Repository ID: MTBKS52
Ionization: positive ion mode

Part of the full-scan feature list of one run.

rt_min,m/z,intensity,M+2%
15.59,243.894,7.4e1,-
15.64,144.990,7.1e1,-
15.66,384.363,6.9e1,-
15.67,406.340,1.1e2,-
15.67,384.356,7.1e1,-
15.69,338.353,1.9e2,-
15.72,763.456,7.1e1,-
15.73,566.578,6.0e1,-
15.77,395.232,2.8e2,42
15.77,354.205,7.2e1,-
15.86,590.578,5.8e1,-
15.87,580.594,6.2e1,-
15.92,578.576,7.0e1,-
15.92,552.562,6.7e1,-
15.94,564.559,6.3e1,-
15.95,284.300,8.1e2,-
15.95,285.307,2.2e2,-
15.96,566.577,6.4e1,-
16.01,250.190,7.5e1,-
16.02,310.295,2.1e3,-
16.02,311.320,1.1e3,-
16.02,293.292,2.2e2,-
16.02,310.745,1.5e2,-
16.02,619.623,1.3e2,-
16.02,620.625,1.1e2,-
16.02,310.821,7.0e1,-
16.03,222.154,7.1e1,-
16.04,538.544,6.0e1,-
16.05,578.584,6.2e1,-
16.10,590.574,5.8e1,-
16.13,594.605,6.2e1,-
16.16,338.349,1.2e2,-
16.16,580.590,7.0e1,-
16.17,336.327,1.5e3,-
16.17,337.339,4.5e2,-
16.17,319.308,4.0e2,-
16.18,268.240,7.5e1,-
16.18,578.578,6.5e1,-
16.18,606.606,5.8e1,-
16.25,633.166,2.0e2,-
16.25,628.210,1.1e2,-
16.25,629.216,8.5e1,-
16.31,608.619,5.9e1,-
16.35,580.576,6.0e1,-
16.40,610.199,8.5e1,-
16.46,144.990,8.7e1,-
16.48,580.584,6.6e1,-
16.51,101.075,1.6e2,-
16.52,324.337,2.4e2,-
16.65,413.276,7.3e2,6
16.65,391.295,6.7e2,-
16.65,149.030,2.0e2,-
16.65,803.557,1.9e2,-
16.68,393.307,2.3e2,-
16.79,536.176,1.0e2,32
16.89,413.283,6.2e1,-
16.98,407.345,1.4e2,-
16.98,697.673,9.3e1,-
16.98,374.312,8.7e1,-
16.98,284.192,8.1e1,-
16.99,675.687,4.8e3,11
16.99,338.887,1.8e3,-
16.99,338.784,1.8e3,-
16.99,321.322,7.2e2,-
16.99,406.337,5.6e2,-
16.99,338.625,5.1e2,-
16.99,266.181,2.5e2,-
16.99,303.314,9.1e1,-
16.99,374.319,8.5e1,-
17.00,339.519,1.0e2,-
17.00,649.664,7.6e1,-
17.01,312.335,3.8e2,-
17.01,228.203,2.7e2,-
17.01,360.337,8.7e1,-
17.01,193.165,6.1e1,-
17.02,250.186,3.1e2,-
17.10,708.528,1.2e2,-
17.10,663.469,9.0e1,-
17.10,685.454,8.7e1,-
17.10,646.624,5.9e1,-
17.11,764.552,1.4e2,-
17.11,742.516,6.9e1,-
17.11,634.644,6.6e1,-
17.12,750.535,2.4e2,-
17.12,592.589,6.4e1,-
17.12,604.594,5.8e1,-
17.12,622.635,6.8e1,-
17.13,620.616,6.9e1,-
17.13,648.645,6.2e1,-
17.15,580.590,7.0e1,-
17.18,632.619,6.3e1,-
17.20,578.575,6.5e1,-
17.21,592.592,5.9e1,-
17.23,634.637,7.2e1,-
17.23,618.602,6.2e1,-
17.23,660.646,5.8e1,-
17.24,592.588,6.6e1,-
17.24,604.595,5.9e1,-
17.25,582.603,6.1e1,-
17.29,590.569,6.7e1,-
17.30,636.645,6.1e1,-
17.31,622.630,7.2e1,-
17.31,596.621,6.6e1,-
17.31,610.638,6.0e1,-
17.33,620.618,6.8e1,-
17.35,650.659,6.3e1,-
17.37,608.620,7.9e1,-
17.37,592.596,6.3e1,-
17.37,618.609,6.1e1,-
17.37,662.660,5.8e1,-
17.38,648.651,7.6e1,-
17.38,578.570,6.2e1,-
17.39,624.657,5.8e1,-
17.42,566.577,7.0e1,-
17.43,634.629,7.4e1,-
17.43,620.626,7.3e1,-
17.43,592.588,6.3e1,-
17.43,604.584,5.8e1,-
17.44,596.612,5.9e1,-
17.46,608.615,8.1e1,-
17.46,610.626,6.2e1,-
17.48,580.594,6.6e1,-
17.48,650.649,6.1e1,-
17.50,636.650,6.1e1,-
17.50,582.598,5.9e1,-
17.53,566.576,6.3e1,-
17.53,592.587,6.3e1,-
17.53,564.557,6.1e1,-
17.55,648.648,7.2e1,-
17.55,622.639,6.3e1,-
17.58,781.196,8.5e1,-
17.59,171.192,2.1e2,-
17.59,100.117,1.1e2,-
17.59,102.132,9.1e1,-
17.61,103.962,1.1e2,-
17.62,430.924,1.1e2,-
17.65,226.960,1.8e2,-
17.65,578.576,5.8e1,-
17.65,566.908,5.8e1,-
17.66,362.936,7.0e1,-
17.66,580.584,6.5e1,-
17.66,608.618,7.0e1,-
17.66,646.624,6.1e1,-
17.68,650.668,6.0e1,-
17.69,606.603,6.5e1,-
17.70,618.606,6.7e1,-
17.71,648.653,6.7e1,-
17.72,265.973,7.8e1,-
17.72,620.621,6.8e1,-
17.72,636.638,6.2e1,-
17.73,606.598,6.7e1,-
17.73,596.618,5.9e1,-
17.74,594.603,6.8e1,-
17.74,552.553,6.3e1,-
17.75,578.568,6.5e1,-
17.75,595.594,6.1e1,-
17.76,622.636,8.3e1,-
17.76,648.642,7.6e1,-
17.76,624.653,6.2e1,-
17.77,646.632,6.3e1,-
17.77,632.619,6.5e1,-
17.77,610.625,6.0e1,-
17.78,623.635,6.0e1,-
17.79,618.599,5.8e1,-
17.80,144.987,3.5e2,-
17.80,366.382,2.7e2,-
17.80,146.987,2.1e2,-
17.81,449.801,5.0e2,-
17.81,486.834,1.9e2,-
17.81,487.828,6.0e1,-
17.82,149.960,3.2e2,-
17.82,303.893,1.7e2,-
17.82,115.971,1.2e2,-
17.82,102.512,9.1e1,-
17.82,284.919,6.9e1,-
17.82,103.511,6.0e1,-
17.83,243.895,1.7e2,-
17.83,223.998,1.4e2,-
17.83,270.898,9.8e1,-
17.84,282.920,1.2e2,-
17.84,242.896,1.1e2,-
17.84,201.015,1.0e2,-
17.86,130.974,1.1e2,-
17.88,241.891,4.5e2,-
17.88,254.923,6.1e1,-
17.88,213.901,7.6e1,-
17.89,172.964,9.4e1,-
17.89,131.937,9.4e1,-
17.91,186.964,1.2e2,-
17.92,303.896,8.3e1,-
17.94,182.990,2.4e2,-
17.94,110.022,2.2e2,-
17.94,158.967,2.9e2,-
17.94,155.000,2.2e2,-
17.94,130.972,1.8e2,-
17.94,128.957,1.6e2,-
17.94,201.015,1.0e2,-
17.97,147.976,6.9e1,-
17.98,185.991,6.0e1,-
17.99,147.974,6.4e1,-
18.00,141.960,7.1e2,-
18.00,154.997,2.2e2,-
18.00,111.980,1.0e2,-
18.00,114.972,7.0e1,-
18.01,363.801,7.9e1,-
18.01,159.975,7.4e1,-
18.02,139.972,8.7e1,-
18.02,408.803,7.3e1,-
18.03,113.965,6.1e2,-
18.04,142.968,8.8e1,-
18.06,258.895,1.7e2,-
18.06,408.798,7.9e1,-
18.08,287.901,1.2e2,-
18.11,139.971,7.8e1,-
18.14,246.872,1.8e2,-
18.15,287.896,1.0e2,-
18.23,158.968,1.2e2,-
18.27,142.971,6.7e1,-
18.28,128.960,6.0e1,-
18.29,155.004,7.1e1,-
